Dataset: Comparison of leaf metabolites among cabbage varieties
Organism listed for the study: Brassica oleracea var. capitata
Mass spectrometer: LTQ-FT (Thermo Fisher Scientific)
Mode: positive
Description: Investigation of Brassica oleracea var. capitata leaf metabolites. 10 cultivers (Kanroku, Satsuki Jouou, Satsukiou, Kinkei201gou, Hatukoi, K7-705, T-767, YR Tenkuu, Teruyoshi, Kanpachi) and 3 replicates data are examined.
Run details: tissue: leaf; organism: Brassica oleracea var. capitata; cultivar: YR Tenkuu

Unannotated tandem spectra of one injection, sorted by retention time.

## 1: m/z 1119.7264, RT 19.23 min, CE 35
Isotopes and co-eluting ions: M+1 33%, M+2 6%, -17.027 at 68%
962.7954|100%,667.5982|13%,557.7479|15%,512.4672|45%,455.4831|26%,405.9573|9%

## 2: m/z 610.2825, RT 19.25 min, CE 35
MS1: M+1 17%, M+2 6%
578.2665|11%,577.2836|24%,449.2213|31%,448.2271|100%,436.2641|13%,398.2474|33%,397.2397|98%,368.2050|12%,365.2745|10%,195.1068|16%

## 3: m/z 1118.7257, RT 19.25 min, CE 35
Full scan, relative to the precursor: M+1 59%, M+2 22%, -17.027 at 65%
1091.7175|65%,917.7078|100%,663.6820|32%,465.2714|53%

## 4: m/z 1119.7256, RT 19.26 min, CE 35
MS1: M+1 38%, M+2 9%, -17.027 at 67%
1091.7688|10%,860.0563|22%,795.6327|100%

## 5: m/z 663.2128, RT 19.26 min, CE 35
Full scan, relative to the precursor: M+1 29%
650.9255|3%,547.2623|3%,500.9477|86%,448.2146|5%,338.9845|100%,321.1310|24%

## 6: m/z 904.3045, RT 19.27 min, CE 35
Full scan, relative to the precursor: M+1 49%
887.0989|77%,886.2496|46%,874.0168|94%,836.9824|100%,724.9847|57%,687.3684|30%,674.4178|73%,662.9803|27%,627.2119|23%,601.3477|26%

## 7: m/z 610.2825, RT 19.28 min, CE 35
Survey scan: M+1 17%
578.3613|12%,577.2758|23%,449.3016|31%,448.2152|95%,436.1057|16%,398.2415|38%,397.2236|100%,368.1788|16%,365.2252|12%,195.1194|15%

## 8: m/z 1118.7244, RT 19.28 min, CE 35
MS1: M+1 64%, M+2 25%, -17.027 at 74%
1086.8638|92%,1075.5103|72%,1074.6119|72%,667.2908|25%,488.1405|40%,379.9763|100%,360.1376|75%

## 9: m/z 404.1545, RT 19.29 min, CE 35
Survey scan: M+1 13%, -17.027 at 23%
386.1205|100%,372.1341|42%,370.1912|29%,363.0890|47%,360.2997|31%,351.8555|40%,330.4052|52%,295.1027|25%,225.1621|66%,195.0861|65%

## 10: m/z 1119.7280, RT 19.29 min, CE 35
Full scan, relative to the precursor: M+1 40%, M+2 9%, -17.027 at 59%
1011.4728|100%,920.6700|13%,797.1437|29%,668.2230|49%

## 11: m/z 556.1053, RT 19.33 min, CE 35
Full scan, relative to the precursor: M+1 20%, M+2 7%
410.0113|100%,162.1631|3%

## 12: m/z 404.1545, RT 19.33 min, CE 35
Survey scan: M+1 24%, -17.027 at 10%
385.8724|100%,372.0207|35%,368.8221|47%,360.1520|38%,358.2080|47%,330.0635|39%,302.3646|65%,295.0336|35%,274.1758|46%,224.8956|69%

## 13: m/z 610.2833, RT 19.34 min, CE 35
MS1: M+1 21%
578.2853|12%,577.2267|23%,449.1919|29%,448.2061|100%,436.1766|12%,398.2297|34%,397.2818|98%,368.1184|14%,365.2726|11%,195.1714|16%

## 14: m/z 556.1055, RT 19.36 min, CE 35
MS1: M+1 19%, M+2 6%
409.9832|100%,162.1590|5%

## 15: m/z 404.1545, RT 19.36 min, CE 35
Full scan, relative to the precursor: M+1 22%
389.0406|100%,388.1444|39%,363.3103|97%,360.2852|48%,357.0851|67%,346.0403|37%,333.1224|40%,331.9456|57%,313.2682|61%,224.8875|47%

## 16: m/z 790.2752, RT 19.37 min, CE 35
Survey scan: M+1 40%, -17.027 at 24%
772.6196|70%,771.9071|100%,771.2219|70%,763.0695|65%,636.4453|41%,628.3625|84%,577.2875|73%,498.9843|87%,409.0622|55%,380.2128|20%

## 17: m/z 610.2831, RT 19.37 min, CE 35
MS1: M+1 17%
578.3325|9%,577.3040|23%,449.2253|26%,448.2002|100%,436.1800|13%,398.2794|25%,397.2385|99%,368.1686|13%,365.2023|12%,195.0911|14%

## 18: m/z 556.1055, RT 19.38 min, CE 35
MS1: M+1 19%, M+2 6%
410.1050|100%,162.0677|4%

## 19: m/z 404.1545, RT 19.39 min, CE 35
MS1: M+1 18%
386.9845|41%,386.2546|100%,378.4519|11%,359.9667|10%,329.2479|7%,268.1675|6%,225.2391|21%,223.0547|8%,195.0052|13%,180.1183|5%

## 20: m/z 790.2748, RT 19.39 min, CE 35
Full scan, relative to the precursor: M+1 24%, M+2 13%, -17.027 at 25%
772.6259|100%,708.3201|21%,629.1396|13%,609.0475|21%,601.7205|11%,575.9894|16%,557.9266|24%,483.4940|11%,440.0487|13%,350.1171|6%

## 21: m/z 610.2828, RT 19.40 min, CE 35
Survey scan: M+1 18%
578.4091|11%,577.2789|24%,449.2570|26%,448.1960|94%,436.0627|15%,398.2945|26%,397.2777|100%,368.2546|11%,365.2313|8%,195.1274|15%

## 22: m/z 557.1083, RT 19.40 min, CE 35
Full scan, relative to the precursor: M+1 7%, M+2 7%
411.0918|100%,409.9958|26%,162.9929|2%,162.1225|2%

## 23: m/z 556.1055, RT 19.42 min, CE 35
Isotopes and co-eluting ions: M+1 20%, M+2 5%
410.0020|100%,162.1905|5%

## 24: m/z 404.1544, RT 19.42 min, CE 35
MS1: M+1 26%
386.1491|100%,369.3807|41%,360.1092|7%,358.1377|15%,357.0264|19%,285.3199|7%,272.0708|15%,225.1342|44%,195.1302|18%,154.1031|22%

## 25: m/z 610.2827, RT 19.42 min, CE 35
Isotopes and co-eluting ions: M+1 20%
578.2752|9%,577.2887|22%,449.2989|26%,448.2498|100%,436.1357|14%,398.2863|24%,397.2443|100%,368.1931|12%,365.2197|12%,195.1765|15%

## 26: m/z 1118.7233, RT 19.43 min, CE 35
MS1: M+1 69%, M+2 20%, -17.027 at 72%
938.0613|100%

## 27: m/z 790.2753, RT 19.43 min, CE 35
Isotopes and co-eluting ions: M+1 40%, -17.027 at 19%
773.0312|44%,771.9976|72%,758.3491|55%,715.2355|56%,656.6558|72%,628.6002|56%,627.9335|51%,603.7905|100%,576.2560|49%,515.9387|39%

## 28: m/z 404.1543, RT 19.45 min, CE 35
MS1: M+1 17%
396.3128|29%,390.1825|26%,387.9335|28%,382.2098|36%,376.2021|35%,372.2088|31%,340.1948|30%,312.1907|26%,224.8667|100%,194.8418|36%

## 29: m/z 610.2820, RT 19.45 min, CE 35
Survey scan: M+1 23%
578.3028|8%,577.2563|24%,449.1660|24%,448.2183|100%,436.1705|13%,398.3279|24%,397.2255|94%,368.1157|11%,365.2311|13%,195.1050|13%

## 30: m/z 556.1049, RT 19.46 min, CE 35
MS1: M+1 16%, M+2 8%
538.3774|3%,532.0887|3%,409.9617|100%,162.2116|2%
